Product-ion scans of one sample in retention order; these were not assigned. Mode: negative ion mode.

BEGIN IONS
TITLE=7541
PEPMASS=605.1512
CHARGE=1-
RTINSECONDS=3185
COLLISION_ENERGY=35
269.0718 999
311.1708 46
443.1506 42
455.2725 24
473.2070 285
545.1868 355
563.2047 712
END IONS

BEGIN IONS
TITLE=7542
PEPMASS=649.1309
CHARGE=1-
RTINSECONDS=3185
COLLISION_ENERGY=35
298.1339 61
313.1479 737
355.1753 62
473.4418 121
517.1651 34
523.2087 41
587.3611 39
588.4114 177
589.2062 999
604.3812 43
605.2736 176
606.3738 131
607.1600 495
630.3268 42
631.2890 70
END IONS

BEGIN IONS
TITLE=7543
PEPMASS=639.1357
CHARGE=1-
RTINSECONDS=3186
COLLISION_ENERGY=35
300.0951 60
301.1111 167
315.2028 99
323.1951 39
463.1176 999
477.2010 181
END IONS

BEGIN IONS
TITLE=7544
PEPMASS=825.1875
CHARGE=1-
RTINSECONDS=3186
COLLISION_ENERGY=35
345.0681 105
441.2169 67
461.3922 82
485.1174 57
515.3579 75
516.2570 80
521.3049 61
546.2394 72
587.3047 156
588.1565 61
605.0078 80
629.4000 106
649.1450 308
659.2631 49
660.3401 91
661.3673 90
663.1816 86
681.2925 48
685.3771 53
737.5027 45
738.9612 108
739.6367 47
749.1494 99
763.4851 191
764.2870 74
765.3187 112
774.3835 51
777.7552 95
780.9344 999
784.4015 58
788.7692 108
792.5933 57
794.9898 61
803.4235 131
806.5432 133
807.3698 357
END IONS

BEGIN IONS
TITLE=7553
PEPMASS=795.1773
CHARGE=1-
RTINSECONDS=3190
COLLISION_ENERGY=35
751.1413 999
END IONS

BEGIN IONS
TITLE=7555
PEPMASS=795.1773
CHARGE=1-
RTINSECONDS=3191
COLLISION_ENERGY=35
241.3032 63
418.0890 29
476.7217 53
490.3478 76
533.0882 51
556.2066 73
561.5193 75
564.3161 95
575.4421 37
588.4412 37
592.5707 31
617.4086 59
619.2773 29
620.4374 87
627.3314 31
644.3952 94
650.9433 40
652.6118 31
653.3919 43
663.2286 80
688.2504 51
698.4285 86
706.2997 79
723.3389 201
733.3317 35
734.4550 108
736.4995 58
738.2061 43
741.9512 81
751.5414 308
752.4204 999
754.5654 70
763.1472 51
764.3781 126
777.4363 85
778.2957 387
END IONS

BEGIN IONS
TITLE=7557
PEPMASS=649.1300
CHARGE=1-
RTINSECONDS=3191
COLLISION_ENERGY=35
297.1415 23
298.1291 37
313.2056 522
355.1274 67
473.4462 139
517.0994 28
523.2599 31
587.4854 72
588.4543 246
589.2073 999
605.2105 280
606.1625 118
607.1322 539
612.3943 21
613.2102 26
616.4205 23
630.2477 54
631.2557 109
END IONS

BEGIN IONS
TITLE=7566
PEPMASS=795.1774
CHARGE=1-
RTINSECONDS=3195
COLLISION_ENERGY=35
750.5424 124
751.1635 999
776.2617 30
777.3439 21
END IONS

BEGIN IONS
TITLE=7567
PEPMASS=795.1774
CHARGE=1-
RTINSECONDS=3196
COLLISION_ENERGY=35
265.1846 21
338.0113 31
389.1008 21
551.0516 35
563.0849 86
564.2556 29
566.1868 43
587.2161 33
599.5114 21
615.0905 36
619.6401 91
620.5643 97
651.0228 30
652.0800 27
664.3648 66
713.4322 27
720.4257 21
733.5569 63
734.3958 90
751.6208 224
752.3356 999
760.3375 106
763.2559 23
764.7426 103
774.3511 40
777.2558 22
778.4648 135
END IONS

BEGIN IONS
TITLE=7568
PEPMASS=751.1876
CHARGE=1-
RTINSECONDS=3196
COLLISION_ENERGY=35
587.2361 999
605.2131 115
END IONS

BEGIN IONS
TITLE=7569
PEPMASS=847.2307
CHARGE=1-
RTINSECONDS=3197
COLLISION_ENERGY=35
803.2034 999
829.2978 26
END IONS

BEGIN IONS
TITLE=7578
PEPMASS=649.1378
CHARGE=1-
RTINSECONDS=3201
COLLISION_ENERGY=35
298.1737 43
299.0694 21
313.1436 534
355.0535 43
455.3306 55
473.3907 999
491.4835 24
517.3290 21
523.1027 47
561.1442 63
586.5007 25
587.3367 101
588.3287 180
589.1898 466
603.5117 21
604.5353 129
605.2372 824
606.2464 144
607.1959 243
613.2116 47
617.3006 47
626.1907 32
630.2385 91
631.3770 287
END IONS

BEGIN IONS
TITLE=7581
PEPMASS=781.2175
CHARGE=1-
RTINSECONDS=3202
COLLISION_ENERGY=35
545.2583 35
587.1910 570
603.3431 25
605.2089 37
617.2756 74
619.2529 37
637.2546 31
691.9999 31
693.1689 250
719.2893 51
721.2327 91
736.5641 246
737.1821 999
739.2393 297
END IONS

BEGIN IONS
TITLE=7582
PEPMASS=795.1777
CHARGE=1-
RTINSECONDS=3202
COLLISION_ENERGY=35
258.1431 29
439.5258 26
523.9133 23
529.5265 32
557.5724 30
561.5089 63
564.3970 30
580.3854 34
588.2860 36
605.3747 25
616.6625 63
619.4061 110
628.0984 31
629.4033 27
633.5886 31
648.3542 31
651.6702 57
676.1520 27
693.6333 29
694.3921 53
710.0500 56
721.3712 48
734.0223 72
735.5218 48
736.2499 45
738.1723 23
746.2684 31
751.6680 538
752.3074 999
760.5064 33
763.4348 46
764.4288 49
765.1834 23
766.0500 25
777.4960 238
778.3801 205
END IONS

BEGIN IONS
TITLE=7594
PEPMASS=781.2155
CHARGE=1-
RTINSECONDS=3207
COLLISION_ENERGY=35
545.2996 55
563.2252 24
587.2338 948
603.0838 39
605.3775 48
617.2593 109
619.3243 39
637.3849 36
692.6643 45
693.2858 290
719.1613 60
721.2337 117
736.4908 181
737.1884 999
739.2231 485
END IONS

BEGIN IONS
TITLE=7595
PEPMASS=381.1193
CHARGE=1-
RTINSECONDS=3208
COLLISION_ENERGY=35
119.1119 52
125.1630 202
177.1089 999
211.9601 120
219.1416 375
266.8820 65
269.1947 267
271.0651 134
289.0819 78
298.2577 121
315.1508 84
337.3444 637
338.2938 115
339.2628 102
341.1207 77
345.2011 77
353.0824 90
363.2151 539
365.4149 121
366.2464 155
END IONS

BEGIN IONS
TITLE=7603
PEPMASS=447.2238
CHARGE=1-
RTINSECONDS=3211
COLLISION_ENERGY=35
130.9437 190
143.0226 92
148.9557 999
160.8553 106
178.8924 88
191.0397 383
220.9813 104
233.0681 67
250.9142 153
275.0479 38
279.2882 50
293.1130 151
311.0554 54
315.1443 288
401.4021 21
428.9298 21
END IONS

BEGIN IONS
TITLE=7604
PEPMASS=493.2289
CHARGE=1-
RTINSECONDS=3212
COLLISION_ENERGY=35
313.3024 33
331.3238 91
447.1790 999
475.2970 51
END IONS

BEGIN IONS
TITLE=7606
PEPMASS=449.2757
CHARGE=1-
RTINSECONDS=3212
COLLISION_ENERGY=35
269.3053 80
287.2760 999
301.3477 23
431.4042 433
END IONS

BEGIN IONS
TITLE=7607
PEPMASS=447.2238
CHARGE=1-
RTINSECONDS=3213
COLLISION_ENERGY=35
130.9041 202
143.0022 92
143.9571 59
148.9386 999
150.0075 149
161.0499 114
162.0673 27
179.0922 118
191.0173 287
192.0634 144
214.9767 22
220.8152 102
222.0750 26
234.0716 34
250.9653 217
275.0546 25
279.1238 43
280.3001 37
293.1397 126
294.0080 61
310.8897 20
315.0789 297
316.2118 284
387.4051 45
404.4230 104
405.1076 32
430.4305 96
431.3766 49
433.2683 20
438.7908 33
END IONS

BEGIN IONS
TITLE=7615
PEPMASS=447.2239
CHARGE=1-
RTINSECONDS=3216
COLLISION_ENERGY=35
130.9977 232
143.0750 165
148.9705 999
160.8211 129
178.9058 94
191.0963 422
211.1318 62
232.9731 87
251.0475 154
278.9424 57
293.1078 137
310.8789 23
315.1899 281
387.2560 40
401.3927 26
END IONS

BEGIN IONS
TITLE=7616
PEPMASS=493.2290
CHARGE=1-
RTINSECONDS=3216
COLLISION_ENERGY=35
313.3816 77
331.2507 185
419.3521 30
447.3040 999
449.4826 46
473.4324 72
475.3239 56
478.1703 22
END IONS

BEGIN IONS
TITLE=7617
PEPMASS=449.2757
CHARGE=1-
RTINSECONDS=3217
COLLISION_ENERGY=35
269.3382 95
287.2789 999
301.3286 27
431.3676 483
END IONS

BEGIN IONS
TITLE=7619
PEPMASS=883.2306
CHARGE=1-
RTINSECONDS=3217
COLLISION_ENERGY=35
291.1263 223
325.1210 80
675.1832 75
797.0397 39
839.1230 999
END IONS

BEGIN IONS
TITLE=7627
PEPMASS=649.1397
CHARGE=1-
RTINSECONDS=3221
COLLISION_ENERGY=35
297.0903 28
298.0590 29
313.2385 299
355.2370 32
473.3354 178
517.4505 29
561.5057 21
563.1469 24
572.5793 24
586.7774 48
588.1419 496
589.2504 240
604.5182 248
605.2065 999
606.2075 202
607.2617 139
616.0526 34
625.7930 21
630.3080 167
631.2890 110
END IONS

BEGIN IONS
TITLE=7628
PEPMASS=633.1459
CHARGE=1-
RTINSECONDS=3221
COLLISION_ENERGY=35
270.2541 25
329.1917 24
407.2805 35
437.2686 44
438.1984 32
439.1821 69
457.3252 66
469.3040 172
470.3566 31
488.1635 25
489.3016 27
507.0541 59
526.4078 29
527.3487 29
540.4072 32
545.2242 49
546.5714 75
563.1800 29
570.3392 123
571.5445 94
572.3306 191
573.2903 153
584.2455 24
586.3760 302
587.4348 54
588.4009 256
589.2429 999
591.1913 106
596.3390 35
597.3505 85
601.6614 60
602.4407 31
605.4062 47
610.6414 48
614.2305 663
615.2626 501
END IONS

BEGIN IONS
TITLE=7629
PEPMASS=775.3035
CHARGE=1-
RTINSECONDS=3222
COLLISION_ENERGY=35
731.2524 999
END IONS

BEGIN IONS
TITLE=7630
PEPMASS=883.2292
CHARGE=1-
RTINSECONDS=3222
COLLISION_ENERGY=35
291.0895 171
325.2177 84
675.1165 80
797.0388 21
838.5561 102
839.2489 999
861.3403 25
864.8139 21
END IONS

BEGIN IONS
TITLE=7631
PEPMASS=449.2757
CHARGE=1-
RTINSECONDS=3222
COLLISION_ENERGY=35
269.3226 80
287.3177 999
301.2454 29
431.3703 470
END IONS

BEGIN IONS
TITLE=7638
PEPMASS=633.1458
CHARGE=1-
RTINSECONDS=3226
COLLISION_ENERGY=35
295.0698 20
469.2711 29
507.1802 32
570.3936 28
572.2635 48
573.2260 73
586.3196 43
589.0972 999
590.0952 39
591.1545 42
597.3222 25
614.3317 168
615.3647 137
END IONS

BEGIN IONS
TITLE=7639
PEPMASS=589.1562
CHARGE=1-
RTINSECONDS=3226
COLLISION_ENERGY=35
253.0744 999
295.0484 179
457.0372 48
547.0865 121
END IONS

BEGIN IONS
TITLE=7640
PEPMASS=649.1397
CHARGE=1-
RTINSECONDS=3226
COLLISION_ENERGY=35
298.1116 31
313.1649 375
354.6953 25
472.8608 134
473.5230 283
503.2748 21
517.2342 42
523.2397 31
524.3749 28
552.7585 21
568.1851 30
583.3662 25
586.5749 25
587.4880 272
588.2655 692
589.2457 359
602.8090 44
604.4422 167
605.2359 999
606.1539 320
607.2062 202
613.3043 35
616.3434 60
626.7311 34
630.2459 144
631.3524 146
END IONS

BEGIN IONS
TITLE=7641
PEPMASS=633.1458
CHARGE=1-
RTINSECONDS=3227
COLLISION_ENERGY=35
271.2265 52
307.2794 50
327.0602 52
340.1831 86
389.3693 47
425.3569 83
452.1178 50
454.2374 76
469.3915 71
470.3770 217
483.5775 76
490.3232 55
492.1226 81
501.4662 56
505.3972 56
508.5020 81
531.2630 71
533.7401 52
546.2934 213
548.1667 116
554.0864 161
562.9734 89
569.4722 98
571.6750 104
573.7103 362
574.6050 109
580.4752 98
587.2604 644
589.5012 138
590.4022 257
592.3085 285
598.1613 68
605.4266 52
613.3450 108
615.1501 506
616.3154 999
END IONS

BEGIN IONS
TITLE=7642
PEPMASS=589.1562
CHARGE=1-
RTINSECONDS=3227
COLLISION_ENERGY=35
253.0971 999
254.0710 127
295.0323 180
296.0667 26
457.0243 47
547.1358 124
548.1562 27
END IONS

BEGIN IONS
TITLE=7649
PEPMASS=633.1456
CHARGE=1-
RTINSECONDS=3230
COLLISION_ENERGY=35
469.1653 22
470.2111 40
545.2188 103
570.3045 36
571.4693 23
572.2485 57
573.2151 67
589.1274 999
590.2896 30
591.2501 58
614.2791 143
615.2822 117
END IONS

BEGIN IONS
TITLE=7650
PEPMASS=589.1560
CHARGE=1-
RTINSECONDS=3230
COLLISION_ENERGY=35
253.1031 999
295.1108 169
457.1581 40
547.2158 109
END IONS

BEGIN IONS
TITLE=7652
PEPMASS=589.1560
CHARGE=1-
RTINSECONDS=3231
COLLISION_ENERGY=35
253.0919 999
254.0991 61
295.1129 176
457.0395 46
547.1489 120
END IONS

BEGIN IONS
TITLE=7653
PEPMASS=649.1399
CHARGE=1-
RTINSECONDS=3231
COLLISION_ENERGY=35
313.1655 259
355.0635 37
449.0846 36
455.1940 38
473.2823 999
485.2749 23
491.4855 61
505.2958 31
516.9871 23
543.3802 36
587.5197 151
588.2189 209
589.2049 259
604.0193 46
605.1959 616
606.2993 201
607.2814 108
612.3861 30
613.3381 32
616.2964 21
626.7139 39
630.3926 132
631.4162 211
END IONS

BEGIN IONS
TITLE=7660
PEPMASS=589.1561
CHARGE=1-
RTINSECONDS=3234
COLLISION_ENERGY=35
253.0109 999
295.1663 164
457.0413 40
547.1968 113
END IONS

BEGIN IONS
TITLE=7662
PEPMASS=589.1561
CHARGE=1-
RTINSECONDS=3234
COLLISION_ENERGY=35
253.1054 999
254.1221 72
295.1058 172
457.0727 45
547.1390 112
END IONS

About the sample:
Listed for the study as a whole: Petroselinum crispum, blank sample
Instrument: LTQ-FT (Thermo Fisher Scientific)
Sample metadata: treatment: greenhouse grown, 34S labeled; cultivar: Paramount; organism: Petroselinum crispum
Study: LC-MS analysis of parsley
